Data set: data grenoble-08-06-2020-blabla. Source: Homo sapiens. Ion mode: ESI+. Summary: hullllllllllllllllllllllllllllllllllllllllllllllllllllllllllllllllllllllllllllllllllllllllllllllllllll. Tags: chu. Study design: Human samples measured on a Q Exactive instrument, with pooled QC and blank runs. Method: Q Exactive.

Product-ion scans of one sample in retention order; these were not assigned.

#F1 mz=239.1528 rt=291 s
57.072 / 10, 67.056 / 6, 71.087 / 5, 81.072 / 8, 83.087 / 3
89.062 / 100, 95.088 / 7, 107.073 / 3, 109.103 / 4, 123.119 / 5
133.088 / 46, 136.115 / 8, 177.115 / 5, 181.069 / 3, 193.108 / 3
195.126 / 3, 221.168 / 7, 239.151 / 16

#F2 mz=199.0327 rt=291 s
55.936 / 5, 69.072 / 4, 74.098 / 45, 78.999 / 6, 83.087 / 5
97.010 / 22, 100.078 / 14, 106.994 / 32, 125.005 / 100, 128.953 / 6
134.062 / 10, 146.964 / 6, 153.141 / 6, 158.005 / 37, 158.082 / 7
176.016 / 38, 176.092 / 5, 179.033 / 9

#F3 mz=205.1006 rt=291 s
118.067 / 20, 130.067 / 2, 132.083 / 7, 142.067 / 2, 143.075 / 3
144.083 / 14, 146.062 / 72, 159.094 / 9, 170.063 / 5, 188.074 / 100

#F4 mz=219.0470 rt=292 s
56.051 / 7, 83.062 / 4, 85.078 / 5, 127.052 / 2, 131.063 / 2
146.062 / 25, 173.041 / 100, 201.036 / 9, 219.047 / 17

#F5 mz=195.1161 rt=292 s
70.067 / 31, 89.062 / 4, 92.051 / 5, 98.062 / 12, 120.047 / 100
138.068 / 4, 195.115 / 56

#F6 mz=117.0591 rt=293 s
55.056 / 5, 71.070 / 20, 72.046 / 9, 72.083 / 34, 91.056 / 7
115.056 / 11, 117.059 / 100

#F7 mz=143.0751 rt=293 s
55.019 / 2, 60.988 / 2, 69.035 / 10, 97.009 / 3, 97.030 / 3
98.062 / 2, 115.056 / 3, 116.064 / 5, 117.060 / 3, 117.072 / 4
120.026 / 20, 125.026 / 4, 126.094 / 2, 143.075 / 100

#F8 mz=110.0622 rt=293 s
65.040 / 8, 78.001 / 8, 82.067 / 5, 87.006 / 100, 88.006 / 3
92.052 / 6, 93.036 / 4, 96.011 / 12, 97.011 / 3, 110.062 / 86

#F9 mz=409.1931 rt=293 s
118.067 / 11, 130.067 / 2, 132.083 / 4, 144.083 / 11, 146.062 / 54
159.094 / 6, 170.062 / 4, 188.074 / 100, 205.100 / 92

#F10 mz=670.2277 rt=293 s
118.067 / 6, 132.083 / 3, 144.083 / 7, 146.062 / 43, 159.094 / 5
170.063 / 2, 188.074 / 100, 205.100 / 79, 409.193 / 16, 466.134 / 6

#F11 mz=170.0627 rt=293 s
55.936 / 1, 70.960 / 1, 88.970 / 1, 92.051 / 1, 96.948 / 1
110.062 / 1, 115.056 / 16, 124.078 / 1, 128.953 / 7, 142.067 / 19
146.964 / 6, 148.021 / 1, 152.072 / 1, 160.079 / 1, 170.063 / 100

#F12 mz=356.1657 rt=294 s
83.073 / 4, 118.067 / 10, 132.083 / 7, 144.083 / 13, 146.062 / 62
188.074 / 100, 205.100 / 83

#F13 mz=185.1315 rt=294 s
84.962 / 3, 85.030 / 3, 98.062 / 12, 100.078 / 7, 114.959 / 2
115.966 / 2, 116.974 / 3, 125.110 / 23, 126.094 / 100, 132.969 / 3
143.120 / 13, 185.131 / 24

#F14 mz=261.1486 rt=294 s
69.072 / 3, 84.046 / 51, 86.062 / 3, 86.098 / 100, 102.057 / 2
108.046 / 15, 130.052 / 11, 132.104 / 62, 140.073 / 3, 142.052 / 3
182.084 / 19, 198.116 / 15, 238.060 / 2, 244.122 / 11, 261.149 / 34

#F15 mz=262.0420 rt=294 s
84.046 / 3, 86.098 / 4, 87.102 / 3, 108.046 / 97, 109.030 / 2
125.049 / 3, 132.104 / 3, 133.108 / 2, 138.057 / 3, 139.065 / 4
140.073 / 13, 150.057 / 4, 167.061 / 4, 182.084 / 100, 245.088 / 2
262.042 / 30

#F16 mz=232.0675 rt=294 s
60.083 / 4, 72.082 / 2, 85.030 / 29, 92.051 / 9, 107.075 / 3
110.062 / 30, 122.062 / 13, 138.057 / 100, 140.073 / 2, 152.073 / 89
153.081 / 36, 154.052 / 3, 173.083 / 4, 232.067 / 79

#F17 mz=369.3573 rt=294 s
67.056 / 9, 69.072 / 9, 81.072 / 18, 83.087 / 8, 93.072 / 8
95.088 / 18, 105.072 / 9, 107.088 / 9, 109.103 / 16, 119.088 / 8
123.119 / 7, 133.103 / 8, 135.119 / 14, 147.119 / 25, 149.135 / 7
161.135 / 17, 175.151 / 7, 369.357 / 100

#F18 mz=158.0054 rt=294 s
55.936 / 3, 78.999 / 10, 97.010 / 41, 106.994 / 24, 112.078 / 2
112.114 / 5, 125.005 / 100, 130.067 / 19, 140.109 / 5, 148.021 / 4

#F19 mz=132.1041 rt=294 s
69.072 / 5, 86.098 / 100, 104.052 / 4, 105.072 / 3, 115.056 / 4
117.059 / 14, 130.068 / 3, 132.104 / 4

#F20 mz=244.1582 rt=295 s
55.056 / 2, 60.083 / 4, 83.051 / 12, 85.030 / 100, 101.062 / 4
185.084 / 25, 244.158 / 40

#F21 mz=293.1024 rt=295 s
56.051 / 4, 60.046 / 5, 74.062 / 9, 76.041 / 4, 84.046 / 3
86.062 / 17, 88.041 / 9, 102.057 / 5, 114.057 / 12, 132.068 / 71
136.078 / 5, 160.063 / 100, 165.057 / 2, 182.084 / 2, 247.095 / 2
255.034 / 2, 270.058 / 2, 293.101 / 45

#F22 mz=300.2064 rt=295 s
85.030 / 5, 89.062 / 71, 107.073 / 2, 133.088 / 27, 139.078 / 2
141.068 / 3, 177.115 / 12, 202.139 / 2, 213.888 / 2, 228.178 / 2
247.019 / 2, 264.746 / 2, 277.030 / 3, 283.179 / 100

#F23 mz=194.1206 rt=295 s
58.067 / 21, 82.935 / 2, 107.051 / 8, 108.963 / 2, 109.961 / 2
111.065 / 1, 120.046 / 3, 124.045 / 4, 135.046 / 66, 141.973 / 5
148.079 / 1, 149.062 / 2, 152.073 / 2, 153.077 / 4, 170.976 / 7
194.121 / 100

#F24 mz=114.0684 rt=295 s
68.051 / 14, 69.072 / 3, 70.067 / 1, 72.046 / 2, 72.082 / 2
72.939 / 12, 73.049 / 3, 83.088 / 1, 86.062 / 4, 86.073 / 12
90.950 / 6, 91.003 / 2, 91.059 / 9, 96.046 / 1, 96.083 / 2
104.084 / 3, 108.960 / 1, 114.068 / 100

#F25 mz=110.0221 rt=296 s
78.001 / 7, 87.006 / 100, 88.006 / 2, 96.011 / 17, 97.012 / 3

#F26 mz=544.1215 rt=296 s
94.067 / 2, 122.062 / 5, 123.070 / 3, 185.055 / 12, 198.063 / 3
289.069 / 3, 292.094 / 4, 293.077 / 2, 302.078 / 7, 304.094 / 65
306.109 / 4, 316.094 / 12, 317.103 / 2, 320.089 / 22, 333.097 / 2
334.107 / 3, 366.077 / 30, 544.121 / 100

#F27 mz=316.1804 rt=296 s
57.035 / 1, 60.083 / 13, 81.072 / 10, 85.030 / 72, 109.067 / 19
127.078 / 3, 137.062 / 37, 144.104 / 4, 155.072 / 3, 211.100 / 7
239.095 / 1, 257.106 / 4, 316.180 / 100

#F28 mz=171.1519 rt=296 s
55.056 / 12, 69.072 / 4, 72.046 / 67, 78.999 / 11, 83.087 / 20
89.073 / 65, 89.942 / 7, 97.010 / 71, 107.952 / 5, 120.026 / 34
125.963 / 9, 126.093 / 8, 129.954 / 4, 130.010 / 28, 130.969 / 11
148.021 / 88, 148.979 / 34, 171.152 / 100

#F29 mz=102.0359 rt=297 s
56.051 / 8, 56.967 / 28, 57.035 / 13, 58.067 / 3, 60.046 / 13
61.041 / 3, 74.062 / 7, 79.020 / 15, 84.046 / 10, 85.030 / 100
87.070 / 11, 88.025 / 12, 97.010 / 2

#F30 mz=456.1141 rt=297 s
84.046 / 13, 108.047 / 15, 109.054 / 4, 133.054 / 3, 136.042 / 12
140.019 / 17, 149.008 / 9, 154.035 / 6, 166.035 / 74, 194.029 / 7
208.046 / 100, 237.054 / 4, 277.069 / 3, 319.080 / 15, 332.074 / 7
394.112 / 43, 420.092 / 16, 438.103 / 62

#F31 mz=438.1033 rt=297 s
84.046 / 17, 108.046 / 18, 109.054 / 4, 136.042 / 12, 140.019 / 19
149.008 / 9, 154.034 / 8, 166.035 / 79, 193.064 / 5, 194.030 / 6
208.046 / 100, 277.068 / 4, 291.083 / 4, 319.080 / 27, 394.113 / 34
402.081 / 6, 420.092 / 22, 438.103 / 15

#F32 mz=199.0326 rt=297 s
55.936 / 4, 72.046 / 3, 74.098 / 32, 78.999 / 6, 83.087 / 3
86.062 / 6, 97.010 / 23, 100.078 / 9, 106.994 / 35, 125.005 / 100
128.953 / 6, 140.109 / 7, 143.092 / 4, 146.964 / 6, 148.021 / 5
157.136 / 4, 158.005 / 38, 176.016 / 35

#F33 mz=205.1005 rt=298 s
118.067 / 20, 132.083 / 7, 143.075 / 3, 144.083 / 12, 146.062 / 68
159.094 / 8, 170.062 / 6, 188.073 / 100, 205.100 / 3

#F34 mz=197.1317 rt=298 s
70.067 / 100, 81.072 / 3, 82.067 / 45, 84.083 / 15, 95.087 / 2
116.073 / 50, 126.957 / 3, 130.089 / 4, 134.099 / 47, 162.094 / 4
174.987 / 3, 179.122 / 5, 180.105 / 2, 197.132 / 44

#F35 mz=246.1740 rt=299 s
57.072 / 3, 60.083 / 8, 85.030 / 100, 187.099 / 16, 246.174 / 53

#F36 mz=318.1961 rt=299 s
55.056 / 4, 57.035 / 2, 60.083 / 14, 69.072 / 3, 83.087 / 19
85.030 / 63, 93.072 / 2, 111.082 / 10, 121.067 / 2, 129.093 / 2
139.078 / 7, 144.104 / 4, 157.088 / 17, 175.099 / 26, 241.111 / 2
259.121 / 7, 318.196 / 100

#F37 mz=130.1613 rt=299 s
56.051 / 3, 57.072 / 26, 60.988 / 3, 74.098 / 24, 78.999 / 11
84.046 / 25, 84.083 / 29, 97.010 / 81, 112.078 / 2, 120.026 / 21
125.004 / 2, 125.963 / 2, 130.161 / 100

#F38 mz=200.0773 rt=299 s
55.936 / 60, 72.939 / 12, 88.970 / 24, 90.950 / 13, 92.051 / 72
107.952 / 11, 122.062 / 32, 125.963 / 15, 128.953 / 100, 135.948 / 36
140.073 / 16, 146.964 / 92, 152.073 / 67, 153.958 / 37, 158.964 / 44
170.084 / 11, 176.974 / 30, 200.077 / 81

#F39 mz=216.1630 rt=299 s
67.056 / 2, 69.035 / 2, 69.072 / 13, 86.062 / 100, 95.088 / 31
96.083 / 4, 112.078 / 33, 113.098 / 10, 124.078 / 32, 138.057 / 27
142.088 / 75, 151.942 / 3, 152.073 / 2, 153.081 / 15, 198.115 / 5
198.152 / 55, 216.162 / 6

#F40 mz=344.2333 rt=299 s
70.067 / 10, 72.083 / 4, 86.098 / 5, 89.062 / 59, 112.102 / 5
116.073 / 14, 133.088 / 29, 140.019 / 13, 152.073 / 3, 166.035 / 12
177.114 / 5, 182.031 / 3, 208.046 / 17, 271.079 / 6, 300.030 / 7
313.090 / 23, 327.206 / 100, 344.233 / 9

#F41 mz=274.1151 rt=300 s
73.067 / 11, 107.075 / 1, 122.062 / 5, 123.070 / 21, 124.078 / 2
135.106 / 4, 136.078 / 9, 137.085 / 4, 138.057 / 2, 144.938 / 1
150.094 / 26, 180.104 / 4, 185.235 / 1, 195.128 / 30, 202.056 / 11
210.115 / 2, 216.072 / 1, 274.115 / 100

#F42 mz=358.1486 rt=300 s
87.046 / 8, 89.062 / 16, 103.041 / 21, 108.046 / 3, 130.052 / 5
133.088 / 7, 140.019 / 28, 149.008 / 3, 166.035 / 32, 182.030 / 15
184.045 / 3, 194.030 / 3, 208.046 / 55, 225.072 / 4, 271.078 / 8
295.078 / 7, 313.090 / 100, 341.186 / 35

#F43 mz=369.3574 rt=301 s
67.056 / 11, 69.072 / 8, 81.072 / 20, 83.087 / 7, 93.072 / 9
95.087 / 19, 105.072 / 10, 107.088 / 9, 109.103 / 17, 119.088 / 7
121.103 / 6, 133.103 / 9, 135.119 / 13, 147.119 / 24, 149.135 / 6
161.135 / 17, 175.151 / 7, 369.357 / 100

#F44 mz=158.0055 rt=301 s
55.056 / 4, 55.936 / 2, 78.999 / 12, 83.051 / 8, 97.010 / 41
106.994 / 28, 112.078 / 4, 112.114 / 9, 125.005 / 100, 140.109 / 18
148.021 / 5

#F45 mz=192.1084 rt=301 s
57.072 / 8, 61.012 / 31, 69.072 / 100, 73.067 / 16, 87.028 / 6
97.067 / 27, 107.962 / 5, 108.050 / 10, 115.077 / 49, 128.022 / 10
128.109 / 98, 129.039 / 4, 146.032 / 4, 146.062 / 6, 146.099 / 8
164.063 / 4, 175.081 / 98, 192.105 / 12

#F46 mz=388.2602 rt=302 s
67.892 / 3, 87.046 / 3, 89.062 / 85, 133.088 / 29, 177.114 / 7
371.233 / 100, 388.260 / 35

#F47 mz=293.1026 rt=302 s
56.051 / 6, 60.046 / 5, 74.062 / 10, 86.062 / 19, 88.041 / 10
102.057 / 6, 104.073 / 3, 114.057 / 14, 132.068 / 72, 160.063 / 100
247.096 / 3, 293.102 / 47

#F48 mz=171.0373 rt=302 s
55.056 / 13, 69.072 / 4, 72.046 / 55, 78.999 / 16, 83.087 / 17
88.954 / 4, 89.073 / 64, 89.942 / 4, 97.010 / 89, 102.015 / 4
120.026 / 44, 125.098 / 3, 125.963 / 5, 130.010 / 41, 130.969 / 5
148.021 / 100, 148.979 / 21, 171.037 / 5

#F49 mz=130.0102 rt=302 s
56.051 / 2, 57.072 / 4, 60.988 / 3, 74.098 / 3, 78.999 / 12
84.046 / 23, 84.083 / 29, 97.010 / 100, 112.078 / 2, 120.026 / 29
125.005 / 2

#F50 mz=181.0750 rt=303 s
67.031 / 2, 69.046 / 1, 78.036 / 1, 96.046 / 16, 108.058 / 3
110.073 / 2, 116.974 / 1, 122.061 / 1, 124.042 / 23, 124.053 / 11
135.058 / 41, 137.084 / 5, 138.068 / 4, 142.063 / 3, 163.052 / 2
163.064 / 2, 181.075 / 100

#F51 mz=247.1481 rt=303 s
60.083 / 60, 85.030 / 6, 86.034 / 3, 118.067 / 14, 144.083 / 11
146.062 / 54, 170.063 / 4, 188.074 / 100, 247.148 / 10

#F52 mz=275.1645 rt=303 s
55.019 / 4, 55.056 / 18, 68.075 / 3, 69.035 / 7, 83.062 / 12
83.087 / 21, 84.046 / 52, 101.073 / 20, 111.082 / 100, 128.109 / 14
129.068 / 36, 130.052 / 77, 147.079 / 43, 173.059 / 3, 239.142 / 5
240.126 / 10, 257.153 / 77, 275.167 / 2

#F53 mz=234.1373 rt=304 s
57.072 / 3, 72.046 / 7, 84.083 / 4, 85.067 / 5, 88.041 / 11
90.057 / 3, 103.077 / 4, 104.073 / 100, 116.036 / 3, 124.078 / 5
130.052 / 5, 130.088 / 3, 184.100 / 7, 188.077 / 12, 198.116 / 3
202.110 / 12, 216.126 / 11, 234.136 / 24

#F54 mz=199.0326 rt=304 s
55.056 / 2, 55.936 / 3, 74.098 / 25, 78.999 / 8, 97.010 / 24
100.078 / 8, 106.994 / 36, 125.005 / 100, 128.953 / 6, 130.010 / 2
135.947 / 2, 144.039 / 5, 146.963 / 6, 148.021 / 5, 153.958 / 2
158.005 / 38, 176.016 / 40, 195.091 / 4

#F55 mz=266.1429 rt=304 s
60.083 / 7, 85.030 / 100, 105.035 / 9, 123.046 / 3, 207.069 / 15
220.137 / 3, 266.143 / 62

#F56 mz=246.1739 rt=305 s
57.072 / 2, 60.083 / 10, 85.030 / 100, 86.098 / 3, 146.062 / 3
187.099 / 16, 188.073 / 4, 246.174 / 58

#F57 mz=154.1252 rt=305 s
69.072 / 5, 70.067 / 10, 72.939 / 3, 86.062 / 3, 98.062 / 100
113.966 / 5, 131.976 / 3, 154.125 / 37

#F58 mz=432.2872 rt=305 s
89.062 / 98, 133.088 / 37, 177.115 / 4, 307.170 / 3, 415.259 / 100
432.288 / 95

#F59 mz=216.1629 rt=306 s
70.067 / 5, 86.062 / 9, 95.088 / 14, 98.062 / 100, 138.057 / 2
142.088 / 57, 180.141 / 47, 198.152 / 4, 216.162 / 3

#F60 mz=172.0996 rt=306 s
59.051 / 2, 68.051 / 4, 69.072 / 4, 70.031 / 5, 70.067 / 9
86.062 / 2, 89.942 / 3, 98.062 / 100, 98.098 / 3, 107.953 / 3
108.083 / 3, 112.114 / 3, 125.963 / 3, 126.093 / 42, 130.968 / 5
148.979 / 14, 154.125 / 29, 172.100 / 20

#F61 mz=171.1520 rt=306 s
55.056 / 10, 72.046 / 48, 78.999 / 16, 83.087 / 14, 89.073 / 52
89.942 / 7, 97.010 / 84, 98.062 / 17, 107.952 / 7, 120.026 / 37
125.963 / 8, 126.094 / 26, 130.010 / 34, 130.969 / 7, 148.021 / 100
148.979 / 27, 154.125 / 5, 171.152 / 82

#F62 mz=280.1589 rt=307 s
57.035 / 2, 60.083 / 11, 85.030 / 100, 91.056 / 8, 144.104 / 3
221.084 / 7, 280.158 / 68

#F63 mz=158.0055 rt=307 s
78.999 / 10, 97.010 / 41, 106.994 / 25, 112.114 / 3, 125.005 / 100
130.010 / 2, 130.067 / 2, 140.109 / 4, 148.021 / 6

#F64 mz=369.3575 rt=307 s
67.056 / 9, 69.072 / 10, 81.072 / 19, 83.087 / 8, 93.072 / 9
95.087 / 21, 105.072 / 10, 107.088 / 8, 109.103 / 19, 119.088 / 8
121.103 / 7, 123.119 / 7, 133.103 / 8, 135.119 / 14, 147.119 / 26
149.135 / 7, 161.135 / 19, 369.357 / 100

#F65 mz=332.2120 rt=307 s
55.056 / 4, 57.035 / 2, 60.083 / 13, 67.056 / 3, 81.072 / 2
83.087 / 7, 85.030 / 66, 97.103 / 11, 107.088 / 2, 109.103 / 2
125.098 / 16, 144.104 / 2, 153.093 / 5, 171.104 / 9, 189.115 / 23
227.132 / 2, 273.137 / 6, 332.212 / 100

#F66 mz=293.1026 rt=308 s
56.051 / 5, 60.046 / 5, 74.062 / 13, 86.062 / 15, 88.041 / 9
102.057 / 7, 114.057 / 13, 132.068 / 74, 160.063 / 100, 247.095 / 3
293.102 / 46

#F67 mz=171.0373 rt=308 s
55.056 / 10, 72.046 / 48, 78.999 / 14, 83.087 / 14, 89.073 / 54
89.942 / 3, 93.072 / 3, 97.010 / 81, 102.015 / 3, 107.088 / 4
107.953 / 3, 120.026 / 41, 125.963 / 3, 130.010 / 36, 130.969 / 4
148.021 / 100, 148.979 / 15, 171.037 / 5

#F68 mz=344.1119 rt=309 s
73.030 / 2, 85.030 / 2, 119.062 / 35, 122.062 / 5, 123.070 / 2
124.078 / 3, 136.078 / 2, 150.094 / 2, 154.035 / 43, 194.084 / 1
195.092 / 2, 226.057 / 57, 252.117 / 2, 266.133 / 2, 310.124 / 1
311.131 / 8, 344.111 / 100

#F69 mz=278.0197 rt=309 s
108.046 / 79, 109.054 / 25, 141.027 / 3, 150.058 / 7, 151.065 / 5
156.050 / 78, 198.061 / 100, 213.927 / 3, 278.019 / 12

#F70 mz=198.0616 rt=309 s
53.941 / 4, 108.046 / 100, 109.054 / 32, 125.005 / 8, 126.958 / 6
133.952 / 2, 141.027 / 4, 144.968 / 6, 150.057 / 6, 151.065 / 5
156.050 / 87, 158.006 / 4, 174.989 / 13, 176.016 / 2, 198.061 / 44

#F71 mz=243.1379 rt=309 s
55.056 / 3, 58.067 / 3, 69.072 / 22, 84.046 / 100, 86.098 / 86
91.056 / 2, 95.088 / 3, 97.067 / 5, 101.073 / 6, 114.093 / 6
129.068 / 30, 130.052 / 53, 132.104 / 38, 147.078 / 13, 169.136 / 3
197.132 / 75, 226.111 / 9, 243.138 / 32

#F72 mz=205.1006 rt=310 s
91.056 / 2, 118.067 / 18, 132.083 / 6, 144.083 / 13, 146.062 / 61
159.094 / 8, 170.063 / 5, 188.073 / 100, 205.100 / 2

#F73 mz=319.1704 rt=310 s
57.035 / 2, 60.083 / 11, 85.030 / 76, 130.067 / 72, 144.104 / 3
156.050 / 2, 176.073 / 13, 260.096 / 7, 319.170 / 100

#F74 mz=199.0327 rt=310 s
55.936 / 3, 74.098 / 19, 78.999 / 8, 97.010 / 23, 100.078 / 6
106.994 / 41, 125.005 / 100, 128.953 / 4, 130.010 / 3, 135.947 / 2
146.964 / 5, 148.021 / 5, 158.005 / 42, 158.964 / 3, 176.016 / 37
